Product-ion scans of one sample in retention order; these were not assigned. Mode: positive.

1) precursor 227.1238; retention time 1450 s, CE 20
45.0332 100
72.9116 18
110.9680 18
149.1664 18
200.8025 18
221.1465 18

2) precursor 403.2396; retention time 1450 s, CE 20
403.2419 100
375.7201 76
217.9811 69
47.0714 20
91.0763 20
97.9497 20
157.9948 20
297.8213 20
302.3300 20
303.3091 20
315.3387 20
380.6774 20
389.1107 20
395.9301 20
399.4406 20

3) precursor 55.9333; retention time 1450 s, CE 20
55.9338 100
40.9021 5
42.0479 5
50.6927 5
50.9235 5

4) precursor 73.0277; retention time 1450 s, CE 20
55.9327 100
43.0959 12
66.1587 12

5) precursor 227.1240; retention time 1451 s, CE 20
91.0535 100
45.0325 59
212.0014 49
43.9836 15
220.9783 15

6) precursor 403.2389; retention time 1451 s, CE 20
241.0621 100
403.2385 83
190.8600 50
68.0902 15
70.9416 15
114.1327 15
117.9813 15
138.1111 15
140.1280 15
147.8677 15
180.9068 15
232.0288 15
232.9443 15
256.0492 15
290.8322 15
313.9169 15
360.4354 15
377.0217 15
395.7300 15
401.7307 15

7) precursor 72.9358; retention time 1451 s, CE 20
40.6151 100
46.6926 100

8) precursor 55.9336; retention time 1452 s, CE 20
55.9332 100
55.2303 17

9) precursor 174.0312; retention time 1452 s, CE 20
40.1576 100
56.5806 100
60.5762 100
65.5007 100
67.7146 100
72.3009 100
113.0706 100
118.3759 100
145.7083 100
159.8434 100

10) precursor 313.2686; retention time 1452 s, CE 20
61.0381 100
85.1003 84
67.0542 45
147.9461 31
40.0501 12
94.0506 12
123.1288 12
171.1650 12
223.9578 12
232.8723 12
247.0703 12
283.9897 12
285.1086 12
291.0708 12
292.3513 12

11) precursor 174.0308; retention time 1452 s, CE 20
45.2011 100
45.5929 100
68.9724 100
75.5003 100
80.5193 100
91.5133 100
94.6980 100
104.3541 100
106.4875 100
108.3118 100
109.7593 100
112.7533 100
117.7066 100
121.7375 100
125.2780 100
137.1265 100
150.2009 100

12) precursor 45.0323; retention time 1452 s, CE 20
44.0116 100
45.0090 15

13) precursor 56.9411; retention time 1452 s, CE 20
45.8118 100

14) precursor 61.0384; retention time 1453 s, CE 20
44.9310 100

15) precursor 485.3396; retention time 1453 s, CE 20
45.0331 100
425.8805 79
56.9526 60
133.0818 56
121.0651 52
348.8065 48
177.1090 45
71.0873 43
211.1286 40
121.0735 32
382.8122 22
427.8173 21
50.9796 11
75.9365 11
131.8337 11
164.1322 11
198.9227 11
269.2065 11
332.0093 11
333.7356 11
335.6621 11
359.8806 11

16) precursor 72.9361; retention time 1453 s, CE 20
58.0908 100
66.9485 100
67.1686 100
67.4768 100
69.0324 100

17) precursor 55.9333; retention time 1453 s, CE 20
55.9342 100
40.2393 38
40.4610 38
40.4730 38
51.8405 38
52.1806 38

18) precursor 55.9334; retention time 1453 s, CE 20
55.9334 100
51.5264 10
53.3864 10

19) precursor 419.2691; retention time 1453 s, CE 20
419.2724 100
347.3694 96
292.1226 38
54.0130 17
131.0643 17
141.0374 17
167.8215 17
171.0087 17
175.1857 17
230.8811 17
235.0456 17
241.0644 17
264.2319 17
316.1849 17
370.1138 17
372.1424 17
400.2892 17

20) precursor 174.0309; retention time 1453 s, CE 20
86.4962 100
91.8685 100
97.0402 100
97.0991 100
105.4391 100
132.5783 100
160.6552 100

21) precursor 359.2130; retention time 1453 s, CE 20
68.0269 100
45.0331 90
301.8985 67
281.9969 57
283.2596 40
72.9546 13
108.0404 13
117.0357 13
173.7989 13
177.1927 13
300.0904 13
310.9831 13
339.1786 13

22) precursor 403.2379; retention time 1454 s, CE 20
403.2353 100
45.0512 19
61.8934 19
178.8872 19
180.2098 19
193.9444 19
211.9259 19
256.9503 19
269.0157 19
302.9698 19
341.1033 19
356.0564 19
363.6892 19
377.3147 19
388.4537 19

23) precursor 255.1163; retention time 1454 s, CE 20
172.9857 100
79.0535 97
55.0542 89
55.0201 49
187.1475 46
152.1178 15
171.8628 15
196.2054 15
198.1963 15
205.9893 15
208.8459 15
232.9443 15

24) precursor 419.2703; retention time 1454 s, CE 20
419.2724 100
61.0384 46
171.0604 45
75.0748 8
89.9056 8
197.0120 8
205.1960 8
266.0080 8
283.6852 8
335.6880 8
335.9444 8
350.1202 8
375.4059 8
376.3628 8
394.2743 8
408.8436 8

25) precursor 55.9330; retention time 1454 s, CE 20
55.9342 100
50.7050 11

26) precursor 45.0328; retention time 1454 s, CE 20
40.7835 100

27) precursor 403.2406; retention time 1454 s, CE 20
403.2429 100
159.0080 93
65.0080 16
137.1817 16
138.1258 16
154.8790 16
180.0959 16
203.8923 16
243.2705 16
247.1839 16
252.9351 16
256.7790 16
305.7502 16
319.2863 16
322.7952 16
326.8005 16
395.3299 16

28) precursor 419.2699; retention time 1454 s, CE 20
419.2723 100
61.0382 14
284.2676 14
55.0063 4
151.8698 4
158.8911 4
259.2937 4
278.0720 4
278.2188 4
279.2789 4
335.0001 4
374.3165 4
378.7816 4
404.8871 4
405.8744 4

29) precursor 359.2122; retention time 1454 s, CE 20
149.9025 100
305.8328 86
238.9803 84
83.0181 73
79.0956 18
109.0229 18
136.8285 18
189.8208 18
243.1847 18
244.7830 18
316.1486 18
353.2859 18

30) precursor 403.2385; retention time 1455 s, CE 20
67.0516 100
403.2382 86
386.2916 69
308.9682 63
197.9576 58
255.0716 53
296.2250 48
358.8559 40
90.0487 12
96.9536 12
116.9031 12
171.0992 12
307.0047 12
315.7910 12
378.2740 12

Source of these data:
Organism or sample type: Homo sapiens
MS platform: Bruker TIMS tof MS
Preparation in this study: Urine centrifuged, passed through 10 kDa FASP membrane (filtrate and residue collected) or left untreated, water-diluted; reversed-phase C18 LC, Bruker timsTOF/QTOF, positive mode, auto-MS/MS.
Sample: material: urine; extract: untreated raw urine; sample source: Urine; chromatography: Reversed phase; Bruker Intensity Solo 1.8 C18-2 (2.1 × 100 mm 1.8 μm 90 Å); factor: Metabolite peak Area
Study: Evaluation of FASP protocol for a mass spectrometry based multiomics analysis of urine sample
